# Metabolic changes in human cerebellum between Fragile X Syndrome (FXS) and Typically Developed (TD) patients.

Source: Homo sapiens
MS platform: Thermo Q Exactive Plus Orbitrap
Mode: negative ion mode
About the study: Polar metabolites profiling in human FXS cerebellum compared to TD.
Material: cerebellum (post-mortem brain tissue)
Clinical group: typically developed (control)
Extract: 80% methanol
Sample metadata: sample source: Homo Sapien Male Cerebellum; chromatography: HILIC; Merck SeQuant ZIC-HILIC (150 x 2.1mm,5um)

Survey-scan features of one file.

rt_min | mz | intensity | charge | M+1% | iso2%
0.60 | 108.055 | 5.9e4 | - | - | -
0.60 | 212.094 | 5.5e4 | - | - | -
0.60 | 150.030 | 5.3e4 | - | - | -
0.60 | 100.039 | 5.1e4 | - | - | -
0.60 | 203.093 | 5.1e4 | - | - | -
0.60 | 94.003 | 4.9e4 | - | - | -
0.60 | 228.089 | 4.8e4 | - | - | -
0.60 | 113.034 | 4.8e4 | - | - | -
0.60 | 241.084 | 4.7e4 | - | - | -
0.60 | 139.050 | 4.4e4 | - | - | -
0.60 | 191.057 | 4.1e4 | - | - | -
0.60 | 230.105 | 4.1e4 | - | - | -
0.60 | 243.100 | 4.0e4 | - | - | -
0.60 | 223.073 | 3.7e4 | - | - | -
0.60 | 239.105 | 3.7e4 | - | - | -
0.60 | 104.024 | 3.6e4 | - | - | -
0.60 | 229.084 | 3.6e4 | - | - | -
0.60 | 237.089 | 3.4e4 | - | - | -
0.60 | 253.084 | 3.2e4 | - | - | -
0.60 | 227.105 | 3.2e4 | - | - | -
0.60 | 257.116 | 3.1e4 | - | - | -
0.60 | 255.100 | 3.1e4 | - | - | -
0.60 | 282.111 | 3.0e4 | - | - | -
0.60 | 224.094 | 3.0e4 | - | - | -
0.60 | 199.061 | 2.9e4 | - | - | -
0.60 | 242.105 | 2.8e4 | - | - | -
0.60 | 94.029 | 2.8e4 | - | - | -
0.60 | 252.100 | 2.5e4 | - | - | -
0.60 | 155.070 | 2.5e4 | - | - | -
0.60 | 264.100 | 2.4e4 | - | - | -
0.60 | 240.089 | 2.4e4 | - | - | -
0.60 | 232.084 | 2.4e4 | - | - | -
0.60 | 133.065 | 2.3e4 | - | - | -
0.63 | 136.050 | 2.2e5 | - | - | -
0.63 | 186.078 | 2.2e5 | - | - | -
0.63 | 157.051 | 2.1e5 | - | - | -
0.63 | 123.055 | 1.8e5 | - | - | -
0.63 | 159.067 | 1.7e5 | - | - | -
0.63 | 92.024 | 1.7e5 | - | - | -
0.63 | 150.066 | 1.7e5 | - | - | -
